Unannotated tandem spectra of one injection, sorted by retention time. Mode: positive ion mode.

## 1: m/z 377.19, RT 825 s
(360.2388, 13)
(359.1093, 100)
(358.1336, 14)
(349.0652, 3)
(341.0999, 16)
(340.3535, 4)
(333.2302, 5)
(332.1018, 6)
(331.1266, 12)
(323.0450, 4)
(317.2162, 7)
(315.0994, 4)
(313.1034, 8)
(299.2121, 3)
(297.2505, 2)
(289.1080, 2)

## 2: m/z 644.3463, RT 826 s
(635.1285, 4)
(627.0134, 94)
(626.1484, 45)
(612.1807, 3)
(609.2225, 100)
(608.2206, 18)
(601.1058, 8)
(600.2007, 4)
(599.0842, 3)
(597.9980, 9)
(591.2098, 6)
(581.7510, 4)
(521.2480, 11)
(517.1237, 4)
(499.1809, 10)
(477.2411, 5)
(460.4655, 4)
(433.2323, 4)
(366.9464, 18)
(349.2210, 13)
(305.2775, 15)
(239.0985, 5)

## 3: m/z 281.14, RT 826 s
(264.1093, 9)
(263.1080, 100)
(262.2295, 3)
(253.1340, 6)
(245.1380, 16)
(239.1658, 4)
(238.1739, 2)
(237.0276, 5)
(236.1081, 3)
(235.0749, 22)
(234.1731, 2)
(221.1503, 6)
(219.0684, 6)
(217.2090, 5)
(209.2343, 2)
(207.0380, 3)
(202.9628, 6)
(197.0639, 2)
(193.1503, 3)
(181.0198, 4)
(177.0983, 3)
(175.1257, 3)

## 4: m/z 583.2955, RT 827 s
(571.3325, 13)
(566.2114, 36)
(565.0914, 100)
(564.2914, 9)
(561.8918, 3)
(554.8351, 5)
(554.2870, 4)
(551.0269, 4)
(547.8306, 10)
(547.0383, 24)
(546.0551, 5)
(540.1554, 3)
(539.1367, 8)
(537.8567, 5)
(537.0980, 6)
(529.2620, 6)
(510.2511, 3)
(505.2099, 3)
(485.0716, 4)
(457.1397, 3)
(456.0228, 3)
(427.2992, 3)

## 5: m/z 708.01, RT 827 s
(691.0255, 41)
(690.1268, 100)
(689.2731, 89)
(672.0744, 37)
(671.2638, 32)
(664.1966, 34)
(663.0085, 12)
(661.0988, 11)
(654.3113, 9)
(653.4308, 6)
(647.2828, 6)
(645.2117, 17)
(624.9780, 9)
(608.2242, 11)
(577.6066, 7)
(563.2399, 9)
(519.9402, 6)
(494.1484, 7)
(491.9843, 6)
(489.4857, 6)
(481.1339, 6)
(369.0724, 8)

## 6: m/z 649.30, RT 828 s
(640.0959, 6)
(632.0279, 22)
(631.0256, 100)
(617.5384, 8)
(614.1343, 11)
(613.1364, 17)
(612.5731, 6)
(605.0244, 13)
(603.2524, 10)
(589.2390, 5)
(587.1492, 9)
(569.2808, 4)
(561.2996, 10)
(521.3340, 37)
(517.2552, 12)
(503.5155, 15)
(473.2390, 8)
(389.1338, 6)
(371.1141, 5)
(345.2506, 17)
(327.1632, 9)
(301.1257, 4)

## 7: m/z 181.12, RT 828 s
(164.0921, 9)
(162.9608, 100)
(152.9944, 13)
(149.0420, 10)
(145.0582, 9)
(139.8856, 5)
(139.0620, 24)
(138.0093, 2)
(137.1107, 10)
(136.0190, 3)
(135.0363, 16)
(124.9821, 4)
(123.1093, 15)
(120.9255, 15)
(106.9003, 6)
(104.8929, 2)
(96.9991, 2)

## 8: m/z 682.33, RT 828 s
(673.6430, 10)
(665.0507, 18)
(664.1462, 100)
(663.3005, 9)
(650.1441, 9)
(647.2700, 12)
(646.6010, 8)
(646.0316, 10)
(639.2851, 9)
(638.2027, 12)
(637.1789, 9)
(635.9796, 5)
(629.2067, 7)
(628.2889, 6)
(626.4784, 4)
(603.4395, 4)
(602.2457, 5)
(546.0778, 4)
(501.4873, 4)
(423.2396, 4)
(350.9925, 4)
(251.7915, 4)

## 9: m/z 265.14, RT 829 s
(247.9509, 12)
(247.0763, 100)
(237.0214, 6)
(233.1651, 2)
(229.1926, 10)
(223.0278, 7)
(221.0441, 5)
(220.2328, 7)
(218.9949, 15)
(209.0114, 9)
(207.1805, 3)
(205.0203, 9)
(200.9883, 4)
(195.2041, 2)
(191.0884, 5)
(189.1817, 2)
(187.1180, 8)
(181.0482, 3)
(177.0606, 2)
(163.0935, 2)
(153.0071, 2)

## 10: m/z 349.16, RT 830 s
(332.0847, 6)
(331.1082, 100)
(330.2581, 5)
(321.1521, 4)
(319.1564, 2)
(317.0775, 3)
(313.0525, 13)
(305.0708, 6)
(304.0366, 3)
(303.0734, 19)
(289.0931, 6)
(287.1998, 3)
(285.1263, 8)
(271.0392, 3)
(268.9716, 2)
(266.9491, 2)
(261.2393, 3)
(257.1126, 3)
(235.1971, 2)

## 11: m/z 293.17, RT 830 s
(276.0028, 10)
(275.0273, 100)
(274.0303, 3)
(265.1496, 9)
(263.1535, 3)
(260.9814, 4)
(257.0727, 15)
(251.2316, 4)
(249.1847, 5)
(248.2068, 3)
(247.2192, 16)
(237.1883, 2)
(233.1057, 9)
(231.1433, 3)
(228.9939, 6)
(215.0528, 2)
(206.8644, 2)
(191.1510, 2)
(181.1170, 2)
(147.0317, 2)

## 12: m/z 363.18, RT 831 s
(346.0891, 10)
(345.1063, 86)
(344.3455, 4)
(335.1039, 4)
(331.0583, 2)
(327.1037, 22)
(325.9947, 2)
(319.1456, 3)
(318.0647, 3)
(317.1196, 13)
(309.1322, 3)
(303.1320, 5)
(300.9850, 3)
(299.0918, 5)
(235.1306, 4)
(230.0985, 100)
(214.0727, 5)
(155.9820, 10)

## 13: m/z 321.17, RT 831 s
(311.8852, 3)
(304.0433, 6)
(303.0754, 100)
(293.1785, 3)
(289.0059, 3)
(285.0656, 16)
(279.1643, 3)
(277.0874, 6)
(276.0421, 3)
(275.0811, 19)
(265.0147, 3)
(261.1919, 7)
(259.2253, 4)
(257.1755, 6)
(247.0242, 4)
(243.1746, 5)
(233.2186, 2)
(219.1311, 3)
(201.0453, 2)

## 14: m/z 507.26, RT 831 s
(497.7831, 4)
(490.0707, 24)
(489.0752, 100)
(478.9348, 3)
(477.2907, 3)
(475.0446, 5)
(471.9120, 3)
(471.0786, 23)
(470.4826, 4)
(464.1046, 5)
(463.2192, 10)
(462.1343, 6)
(461.1637, 10)
(453.3112, 7)
(446.8286, 6)
(445.1134, 6)
(443.2970, 7)
(435.1649, 5)
(433.2603, 8)
(425.2702, 3)
(380.0957, 3)
(379.1180, 4)

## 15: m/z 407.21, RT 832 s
(390.1572, 10)
(389.1475, 100)
(375.1522, 2)
(371.0771, 23)
(363.2146, 8)
(362.1437, 3)
(361.1751, 18)
(359.2757, 3)
(353.2357, 3)
(349.1482, 3)
(348.2169, 3)
(347.1020, 5)
(345.2395, 3)
(344.2104, 3)
(343.1573, 8)
(329.1189, 4)
(279.0292, 2)

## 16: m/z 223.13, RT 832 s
(208.0310, 2)
(206.0448, 2)
(205.0674, 87)
(204.2396, 3)
(195.0706, 9)
(193.0429, 3)
(191.0843, 3)
(187.0747, 4)
(181.0578, 10)
(179.0525, 3)
(177.0114, 18)
(167.0091, 9)
(165.0033, 7)
(163.0966, 15)
(161.0554, 4)
(159.1126, 4)
(150.9723, 2)
(149.1134, 4)
(139.0057, 100)
(124.9480, 16)
(123.0194, 3)
(121.1203, 3)

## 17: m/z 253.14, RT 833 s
(235.9958, 6)
(235.0886, 100)
(224.9711, 7)
(217.1117, 10)
(211.0934, 6)
(209.0427, 2)
(207.1350, 11)
(197.0677, 3)
(193.0742, 7)
(191.1143, 2)
(189.1028, 2)
(181.1242, 2)
(179.0226, 2)
(175.1031, 2)
(153.1235, 3)
(125.0098, 14)
(106.9612, 6)

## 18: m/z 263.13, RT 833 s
(248.1803, 5)
(245.9649, 7)
(245.0708, 100)
(244.0671, 5)
(242.2236, 3)
(235.0262, 15)
(233.1065, 4)
(231.0536, 4)
(226.9893, 9)
(221.0123, 10)
(219.1547, 4)
(217.0585, 22)
(204.9729, 5)
(204.1807, 3)
(203.0710, 9)
(201.1370, 3)
(199.1310, 5)
(185.0174, 3)
(181.0937, 4)
(179.0327, 5)
(174.9500, 3)
(165.0168, 4)

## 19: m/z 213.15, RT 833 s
(198.0265, 5)
(196.0798, 8)
(195.0390, 100)
(185.1105, 15)
(181.0208, 28)
(177.0706, 10)
(172.0433, 4)
(171.0133, 11)
(170.0228, 4)
(169.1174, 3)
(167.1039, 6)
(158.8944, 3)
(157.0039, 12)
(155.1213, 4)
(152.9306, 7)
(150.9053, 3)
(149.1652, 2)
(143.0639, 2)
(139.0128, 4)
(135.0643, 3)
(129.0370, 4)
(119.9745, 2)

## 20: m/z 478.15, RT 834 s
(460.9094, 16)
(460.0392, 100)
(459.0410, 28)
(443.0041, 7)
(442.1462, 52)
(441.2161, 5)
(433.2428, 4)
(432.1541, 4)
(431.1165, 4)
(415.1701, 3)
(397.2353, 2)

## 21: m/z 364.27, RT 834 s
(347.0365, 14)
(346.1092, 17)
(329.1170, 3)
(328.2120, 2)
(319.1554, 4)
(245.2034, 3)
(231.0879, 29)
(230.1163, 100)
(201.2050, 3)
(156.9524, 2)
(155.9897, 10)
(134.0275, 2)

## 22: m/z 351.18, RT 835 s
(334.1092, 8)
(333.0586, 100)
(332.2942, 4)
(323.0540, 4)
(321.0953, 2)
(319.0989, 2)
(316.2258, 2)
(315.1135, 14)
(307.1831, 5)
(306.0774, 7)
(305.0923, 14)
(291.2421, 7)
(289.2912, 3)
(287.0428, 5)
(279.0273, 2)
(277.0455, 2)
(273.0629, 3)
(263.1034, 2)
(247.0171, 2)

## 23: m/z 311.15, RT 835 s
(294.1379, 8)
(292.9778, 100)
(291.0446, 3)
(283.1350, 11)
(281.0935, 4)
(279.1074, 2)
(275.1573, 13)
(269.2406, 5)
(267.1096, 6)
(265.0695, 20)
(255.0083, 3)
(253.1509, 4)
(251.1013, 11)
(246.9950, 4)
(237.1099, 2)
(233.0224, 2)
(212.9634, 3)
(164.9273, 3)

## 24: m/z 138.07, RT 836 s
(120.1206, 45)
(117.0302, 5)
(111.0042, 15)
(109.9458, 94)
(109.0482, 5)
(96.9765, 72)
(95.9862, 100)
(95.0606, 27)
(93.9684, 4)
(92.0383, 3)
(81.9946, 10)
(56.0377, 5)

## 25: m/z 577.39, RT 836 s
(567.9117, 9)
(565.1703, 4)
(560.1740, 30)
(559.1808, 100)
(558.3686, 6)
(550.3797, 5)
(549.3447, 4)
(547.2916, 4)
(545.1814, 5)
(542.1398, 16)
(541.1036, 36)
(534.1932, 7)
(533.1180, 13)
(532.2361, 12)
(531.2766, 8)
(530.0461, 3)
(522.9940, 3)
(517.1954, 5)
(513.1928, 8)
(489.1933, 3)
(431.0830, 5)
(387.2444, 4)

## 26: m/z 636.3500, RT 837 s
(628.1862, 3)
(619.2448, 32)
(618.2330, 100)
(617.5125, 4)
(614.2296, 4)
(604.6620, 2)
(603.9174, 3)
(600.1672, 20)
(592.8972, 4)
(590.8815, 4)
(590.2394, 4)
(586.9266, 4)
(583.0068, 7)
(574.1523, 5)
(550.0192, 4)
(535.0218, 3)
(509.0834, 4)
(479.1559, 3)
(437.9640, 2)
(257.1735, 2)
(216.1254, 3)
(199.1733, 5)

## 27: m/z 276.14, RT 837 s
(259.0645, 20)
(258.0720, 100)
(249.2496, 3)
(248.0928, 18)
(244.1225, 5)
(240.1548, 8)
(235.1850, 4)
(234.0067, 6)
(232.2115, 7)
(231.1334, 6)
(230.0782, 11)
(220.0753, 3)
(219.0055, 4)
(218.0322, 3)
(216.1801, 5)
(214.0093, 3)
(204.1469, 4)
(201.9069, 3)
(192.1805, 2)
(187.1059, 4)
(180.1866, 3)
(167.0323, 2)

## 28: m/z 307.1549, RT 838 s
(290.0858, 7)
(289.0269, 100)
(288.1483, 10)
(279.0833, 4)
(274.9826, 5)
(271.1319, 15)
(264.9632, 3)
(263.1158, 4)
(262.1762, 3)
(261.0882, 18)
(260.1581, 3)
(249.0996, 3)
(247.0839, 4)
(245.1400, 4)
(243.0745, 7)
(235.1745, 2)
(233.0922, 4)
(229.2783, 2)
(219.1179, 3)
(207.0820, 4)
(204.9876, 2)
(179.0852, 2)

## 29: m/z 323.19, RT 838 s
(305.8977, 14)
(305.0957, 100)
(295.0773, 13)
(291.0622, 5)
(287.0085, 14)
(281.0778, 3)
(279.0514, 7)
(278.1286, 3)
(277.0261, 12)
(275.0394, 4)
(269.1274, 5)
(266.9918, 3)
(263.0779, 13)
(261.1501, 3)
(259.1542, 7)
(249.1512, 4)
(244.9770, 4)
(235.0458, 4)

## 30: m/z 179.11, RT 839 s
(179.1138, 9)
(162.0201, 2)
(160.9505, 64)
(150.9569, 6)
(137.0215, 100)
(132.9928, 11)
(123.0191, 3)
(121.0315, 5)
(118.8752, 26)
(95.0016, 4)

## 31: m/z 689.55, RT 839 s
(672.0668, 46)
(671.1299, 100)
(670.6180, 14)
(657.3164, 7)
(654.6113, 14)
(654.1024, 20)
(653.2001, 10)
(628.1829, 16)
(618.3246, 6)
(617.2404, 8)
(608.8362, 8)
(607.2190, 6)
(591.2516, 6)
(572.3950, 6)
(553.3290, 8)
(551.1973, 9)
(543.5193, 5)
(527.1528, 6)
(415.1202, 6)
(407.0753, 5)
(403.1231, 6)
(366.9898, 10)

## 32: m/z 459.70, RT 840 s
(443.3163, 3)
(442.1353, 45)
(441.1693, 100)
(432.2715, 4)
(430.5164, 3)
(428.3277, 2)
(426.9714, 3)
(424.1496, 6)
(423.1911, 17)
(416.2412, 6)
(415.2745, 7)
(414.0700, 8)
(413.0589, 11)
(405.2963, 4)
(399.1493, 5)
(397.1425, 4)
(379.0144, 3)
(372.1792, 3)
(371.2493, 4)
(351.2002, 3)
(305.1082, 2)
(263.3171, 2)

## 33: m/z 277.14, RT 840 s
(260.2604, 5)
(259.0386, 100)
(249.0737, 10)
(245.1210, 3)
(241.1232, 10)
(235.9550, 3)
(235.1183, 7)
(233.0902, 5)
(232.0547, 2)
(231.1099, 12)
(221.1764, 5)
(219.2158, 5)
(217.1901, 8)
(215.1917, 2)
(213.2700, 3)
(205.1716, 3)
(189.0793, 3)

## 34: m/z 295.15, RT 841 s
(278.0617, 6)
(277.0508, 100)
(276.2104, 8)
(266.9465, 6)
(263.0076, 3)
(259.1636, 13)
(252.1356, 4)
(251.1178, 11)
(249.1275, 18)
(241.1246, 4)
(237.2030, 3)
(236.0266, 3)
(235.1341, 9)
(233.1585, 4)
(231.0620, 7)
(221.0050, 6)
(219.1479, 3)
(217.0598, 3)
(213.1658, 3)
(211.0002, 2)
(166.8870, 2)
(149.0841, 4)

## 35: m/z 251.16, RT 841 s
(234.0925, 5)
(233.0127, 100)
(223.2376, 7)
(215.1183, 10)
(209.1014, 9)
(207.9974, 3)
(207.1223, 4)
(205.9869, 2)
(205.0197, 10)
(195.0354, 5)
(193.0501, 7)
(191.0863, 11)
(189.0309, 3)
(187.1727, 6)
(176.9869, 4)
(175.0640, 3)
(173.1909, 2)
(165.0491, 2)
(162.9757, 4)
(159.1068, 2)
(151.0677, 2)
(122.8733, 2)

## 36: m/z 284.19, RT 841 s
(267.0264, 39)
(266.0667, 55)
(256.1723, 6)
(255.1558, 5)
(252.1135, 3)
(249.1130, 2)
(248.1271, 7)
(241.9465, 2)
(239.8803, 5)
(239.0665, 100)
(238.1245, 9)
(224.1066, 5)
(222.1577, 3)
(212.1024, 2)
(210.0918, 9)

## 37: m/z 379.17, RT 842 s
(362.0581, 12)
(361.0485, 100)
(360.2608, 4)
(351.3187, 4)
(347.2657, 4)
(343.0967, 19)
(335.1608, 6)
(334.0980, 8)
(333.1712, 16)
(319.1768, 6)
(318.0585, 3)
(317.2016, 3)
(316.1066, 2)
(315.1472, 4)
(297.2294, 3)
(283.1377, 2)
(255.1259, 2)

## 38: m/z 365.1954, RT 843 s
(348.0819, 15)
(347.1095, 100)
(346.1765, 8)
(337.0606, 7)
(335.0222, 2)
(333.0352, 3)
(329.0766, 18)
(323.1525, 3)
(321.2490, 5)
(320.1790, 7)
(319.1350, 16)
(317.1164, 2)
(311.1512, 2)
(305.1303, 4)
(303.1503, 3)
(301.1526, 6)
(287.2155, 2)
(231.1146, 2)
(173.1645, 2)

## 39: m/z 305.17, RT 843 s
(288.0643, 7)
(287.0517, 100)
(286.2748, 7)
(277.1478, 6)
(273.0475, 2)
(269.1191, 12)
(263.2083, 6)
(261.2214, 6)
(260.0966, 4)
(259.1206, 18)
(249.2074, 4)
(247.2016, 4)
(245.2073, 9)
(243.1055, 4)
(241.0445, 4)
(230.8866, 3)
(229.0088, 2)
(227.2369, 5)
(221.1551, 3)
(217.1281, 3)
(205.1743, 2)
(187.0613, 2)

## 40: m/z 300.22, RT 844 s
(283.0948, 13)
(282.0921, 20)
(272.0223, 2)
(255.0588, 3)
(241.0289, 3)
(240.1629, 100)
(226.0898, 42)
(208.2341, 3)
(174.0010, 3)
(155.9232, 3)
(103.8695, 3)

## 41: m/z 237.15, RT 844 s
(220.1250, 3)
(218.9667, 100)
(209.2278, 10)
(208.1314, 2)
(205.1471, 3)
(201.1191, 9)
(195.0685, 10)
(193.1581, 8)
(192.0557, 3)
(191.0273, 23)
(181.0448, 6)
(179.0402, 2)
(177.0000, 17)
(173.0736, 5)
(167.0370, 3)
(161.1486, 2)
(159.0423, 4)
(153.0096, 2)
(149.1106, 3)
(147.1145, 2)

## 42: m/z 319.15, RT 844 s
(302.0473, 7)
(301.1138, 100)
(291.0016, 6)
(287.1142, 3)
(283.0543, 10)
(277.1504, 5)
(275.0779, 9)
(274.1885, 4)
(273.0752, 14)
(265.2014, 3)
(261.2025, 3)
(259.0736, 8)
(257.2058, 3)
(255.2052, 5)
(245.0403, 2)
(242.9647, 2)
(240.9851, 2)
(231.0988, 2)
(229.1464, 2)
(226.8884, 2)
(173.0101, 2)

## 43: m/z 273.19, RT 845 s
(256.2230, 4)
(255.0588, 53)
(245.0851, 7)
(237.1768, 3)
(231.0697, 9)
(229.1686, 7)
(227.1382, 9)
(217.0911, 2)
(213.1336, 100)
(212.0974, 17)
(207.2545, 4)
(202.0693, 3)
(182.9890, 3)
(162.1352, 3)
(147.0996, 2)
(146.0486, 8)
(138.1797, 3)
(137.0295, 2)

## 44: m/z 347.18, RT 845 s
(329.8818, 6)
(329.0403, 100)
(328.2191, 2)
(319.2249, 5)
(315.1566, 3)
(311.1568, 14)
(305.1223, 4)
(303.1429, 9)
(302.0081, 4)
(301.1586, 12)
(293.1602, 4)
(287.1407, 6)
(285.2263, 3)
(283.1748, 7)
(275.0273, 3)
(273.0892, 2)
(269.1602, 3)
(214.1805, 3)
(203.0005, 2)
(174.0485, 3)

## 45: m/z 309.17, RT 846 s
(291.9782, 10)
(291.0673, 100)
(290.1751, 6)
(281.1410, 6)
(277.0444, 4)
(273.2382, 17)
(267.1571, 3)
(265.0678, 6)
(264.0596, 5)
(263.0367, 15)
(255.2111, 3)
(251.1024, 3)
(249.0443, 8)
(247.0217, 3)
(245.1721, 5)
(239.1947, 4)
(235.0954, 5)
(227.1073, 2)
(221.0930, 3)
(209.0502, 3)
(203.1655, 3)
(181.0450, 2)

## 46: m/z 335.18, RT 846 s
(318.0762, 5)
(317.1216, 100)
(307.0077, 3)
(303.0482, 2)
(299.1268, 16)
(292.2359, 2)
(291.2857, 7)
(290.2533, 4)
(289.0997, 17)
(287.2643, 2)
(281.2451, 2)
(277.1675, 7)
(275.0827, 6)
(273.1234, 5)
(271.0959, 9)
(234.9607, 2)
(217.1239, 4)
(207.1365, 3)
(205.0433, 2)

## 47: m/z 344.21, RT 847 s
(327.0441, 4)
(326.0924, 11)
(299.2008, 2)
(298.1690, 16)
(284.1082, 100)
(218.1404, 4)
(179.1417, 3)
(147.9963, 8)
(129.9250, 2)

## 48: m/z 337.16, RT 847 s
(320.1020, 9)
(319.0982, 100)
(318.1472, 4)
(309.2374, 2)
(307.1706, 2)
(302.0432, 2)
(301.1117, 23)
(293.1317, 4)
(292.0084, 5)
(291.1010, 10)
(279.1048, 3)
(277.1125, 3)
(275.1540, 3)
(273.0674, 4)
(263.1636, 3)
(261.1404, 2)
(259.0501, 3)
(209.1283, 3)
(191.0964, 3)

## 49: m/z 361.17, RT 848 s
(361.1729, 6)
(343.9641, 6)
(343.1537, 100)
(342.2810, 7)
(333.0623, 4)
(329.1242, 6)
(325.1344, 15)
(317.1040, 5)
(316.2566, 3)
(315.0669, 21)
(301.0677, 6)
(299.1698, 6)
(297.0655, 4)
(287.0743, 3)
(283.2895, 4)
(278.9767, 2)
(269.1241, 3)
(255.2492, 2)
(245.0812, 4)

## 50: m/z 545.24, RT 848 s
(528.8707, 3)
(528.0024, 20)
(527.1733, 100)
(526.2080, 26)
(525.2435, 3)
(513.2615, 3)
(512.7238, 3)
(509.9689, 7)
(509.1017, 14)
(503.1039, 3)
(501.2338, 16)
(500.4540, 3)
(499.1579, 20)
(498.3535, 4)
(491.1740, 3)
(483.1798, 18)
(482.1312, 8)
(481.2610, 6)
(456.1789, 3)
(429.2556, 4)
(416.9379, 4)
(382.3027, 4)

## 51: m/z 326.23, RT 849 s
(309.0298, 77)
(307.9944, 65)
(295.0519, 3)
(294.0746, 3)
(291.0121, 19)
(290.1741, 11)
(284.1698, 3)
(282.1243, 3)
(281.1698, 17)
(280.1753, 12)
(270.2773, 6)
(269.0992, 9)
(268.0975, 3)
(266.8508, 3)
(266.1569, 100)
(263.1187, 3)
(262.2180, 5)
(248.2684, 2)
(244.0394, 2)
(194.0560, 18)
(163.0870, 3)

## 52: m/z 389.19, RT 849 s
(372.1626, 9)
(371.1190, 100)
(361.1098, 8)
(357.3380, 7)
(353.0959, 15)
(345.1314, 10)
(344.1772, 3)
(343.0673, 13)
(335.2461, 5)
(331.0733, 2)
(329.1424, 6)
(324.9898, 7)
(307.1386, 3)
(303.0745, 2)
(299.2247, 3)
(297.0191, 5)
(269.1931, 3)
(261.1382, 3)

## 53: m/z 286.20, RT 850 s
(276.8813, 4)
(271.1852, 23)
(269.0467, 38)
(268.0993, 100)
(258.2350, 8)
(254.1586, 4)
(250.9369, 13)
(250.1207, 6)
(245.1284, 10)
(244.1285, 13)
(243.0268, 6)
(242.1795, 11)
(240.9760, 19)
(240.1896, 19)
(226.1332, 21)
(222.0973, 4)
(215.0999, 4)
(211.2005, 6)
(200.1517, 5)
(198.1653, 4)
(188.1463, 4)
(186.1754, 4)

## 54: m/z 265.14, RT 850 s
(247.9385, 3)
(247.0731, 100)
(237.0725, 7)
(232.9824, 2)
(229.0323, 12)
(223.0007, 5)
(221.1458, 2)
(219.0393, 25)
(217.2321, 2)
(208.9987, 5)
(207.0722, 3)
(205.0414, 10)
(201.0062, 7)
(195.0778, 4)
(190.9447, 4)
(177.1635, 3)
(173.1829, 3)
(159.1642, 2)
(137.9213, 2)
(121.0238, 2)

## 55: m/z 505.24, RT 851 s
(488.2710, 11)
(487.6650, 7)
(487.1237, 100)
(486.1167, 3)
(478.3706, 2)
(477.0580, 5)
(475.2150, 3)
(470.0621, 4)
(469.1295, 21)
(461.2763, 5)
(460.1479, 3)
(459.0648, 14)
(451.3054, 5)
(445.6866, 3)
(444.9576, 3)
(443.1310, 8)
(441.2708, 9)
(433.1290, 4)
(423.2381, 7)
(405.2389, 3)
(376.9970, 2)
(359.1526, 3)

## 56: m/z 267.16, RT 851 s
(249.9706, 5)
(249.0611, 100)
(239.0271, 6)
(235.1581, 3)
(231.0670, 12)
(225.0583, 2)
(223.9176, 2)
(223.0144, 26)
(221.0449, 16)
(219.2001, 2)
(217.2056, 3)
(213.0748, 3)
(211.0740, 4)
(209.1305, 14)
(207.0368, 8)
(199.1492, 4)
(191.0529, 3)
(189.0644, 3)
(183.1530, 5)
(177.0735, 3)
(165.1506, 2)
(160.9066, 3)

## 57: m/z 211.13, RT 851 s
(196.0821, 8)
(194.1374, 2)
(193.0860, 100)
(183.1355, 9)
(175.0975, 6)
(169.0987, 7)
(167.0263, 4)
(165.0639, 11)
(151.0203, 10)
(147.0622, 12)
(109.0372, 2)

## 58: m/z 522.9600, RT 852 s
(514.4941, 4)
(506.0359, 11)
(505.0024, 100)
(504.1812, 92)
(494.3162, 5)
(488.2920, 6)
(487.1063, 34)
(486.1484, 13)
(479.1493, 19)
(478.2151, 11)
(477.1284, 9)
(476.1472, 8)
(469.1241, 9)
(460.1025, 6)
(459.1218, 9)
(425.1242, 4)
(395.0258, 25)
(376.9977, 15)
(209.0435, 5)
(203.2143, 5)
(201.1871, 14)
(159.1138, 8)

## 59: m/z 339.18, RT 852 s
(321.9828, 18)
(321.0696, 100)
(320.2886, 3)
(311.1791, 5)
(309.2204, 3)
(307.1635, 2)
(303.1076, 16)
(295.0719, 5)
(294.1494, 8)
(293.0620, 15)
(285.1227, 7)
(278.9659, 6)
(277.1960, 3)
(275.0071, 3)
(269.1421, 4)
(267.2160, 2)
(265.1474, 2)
(261.1109, 2)
(255.1223, 3)
(252.9503, 2)
(233.1376, 3)
(229.1722, 2)

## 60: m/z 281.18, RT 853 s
(265.8349, 4)
(263.9865, 5)
(263.0589, 100)
(252.9988, 10)
(250.0851, 3)
(249.1580, 6)
(245.0714, 20)
(239.0896, 7)
(237.1328, 7)
(235.1040, 49)
(230.9824, 3)
(224.9252, 37)
(223.0533, 6)
(221.0365, 14)
(217.0987, 4)
(207.0850, 3)
(205.0312, 16)
(203.0936, 5)
(197.0718, 3)
(193.0724, 3)
(179.0975, 3)
(177.0597, 4)

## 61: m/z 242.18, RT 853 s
(225.0605, 100)
(224.1464, 24)
(214.0609, 3)
(207.1022, 2)
(206.1105, 3)
(200.0006, 3)

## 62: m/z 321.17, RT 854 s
(321.1668, 6)
(304.1790, 5)
(303.0537, 100)
(293.1681, 4)
(289.1332, 3)
(285.0697, 13)
(277.0108, 7)
(275.0373, 12)
(267.0356, 3)
(265.1787, 4)
(263.1367, 4)
(261.0821, 6)
(259.0644, 4)
(257.0617, 8)
(247.2927, 3)
(243.1734, 3)
(241.2068, 3)
(239.1649, 2)
(233.1754, 4)
(231.0906, 4)
(229.2094, 3)
(215.1227, 3)

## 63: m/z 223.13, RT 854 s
(208.0290, 5)
(205.0768, 100)
(203.9829, 5)
(195.0878, 11)
(193.0624, 4)
(187.0142, 7)
(180.9595, 12)
(179.0996, 10)
(177.0211, 23)
(167.1119, 4)
(164.9954, 7)
(162.9969, 13)
(159.2021, 3)
(152.9729, 3)
(149.0615, 6)
(139.1176, 5)
(137.1188, 5)
(135.1410, 5)

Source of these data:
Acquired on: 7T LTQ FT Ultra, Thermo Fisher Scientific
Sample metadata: method: reverse phase LC, positive ESI, FT-ICR; run type: pooled QC
Project: MetaboLights MTBLS281 - GNPS Sponge exhalent seawater contains a unique chemical profile of dissolved organic matter
Keywords: Coral reef sea water
Accession: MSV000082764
